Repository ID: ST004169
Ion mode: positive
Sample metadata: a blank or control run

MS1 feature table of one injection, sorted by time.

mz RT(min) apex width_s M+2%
118.091 6.19 2.8e4 16 -
144.081 6.19 1.6e4 42 -
148.039 6.19 1.1e4 34 -
203.183 6.23 1.9e4 127 -
365.206 6.23 1.5e4 84 -
152.100 6.23 1.3e4 10 -
210.087 6.23 1.3e4 138 -
168.065 6.23 1.2e4 28 -
123.055 6.26 1.2e5 112 -
222.112 6.26 2.5e4 191 -
116.144 6.26 1.9e4 38 -
378.359 6.26 1.7e4 40 -
225.134 6.26 1.5e4 65 -
193.143 6.26 1.4e4 78 -
185.013 6.26 1.3e4 30 -
162.076 6.26 1.3e4 42 -
252.144 6.26 1.2e4 28 -
225.087 6.26 1.1e4 18 -
89.054 6.26 6.8e3 14 -
190.050 6.30 1.3e4 14 -
212.128 6.30 1.2e4 10 -
373.024 6.30 1.0e4 18 -
210.930 6.30 8.1e3 14 -
164.971 6.33 1.3e4 80 -
95.086 6.33 1.1e4 10 -
134.096 6.33 8.2e3 20 -
148.097 6.36 3.9e4 199 -
371.029 6.36 2.2e4 259 -
155.154 6.36 1.3e4 78 -
180.138 6.36 9.9e3 30 -
401.247 6.36 9.6e3 28 -
476.305 6.36 8.8e3 10 -
212.084 6.39 3.2e4 28 -
112.062 6.39 2.5e4 135 -
196.108 6.39 1.3e4 30 -
680.479 6.39 1.0e4 36 -
299.277 6.39 8.9e3 26 -
155.107 6.43 3.4e4 144 -
118.082 6.43 3.0e4 62 -
128.126 6.43 1.3e4 30 -
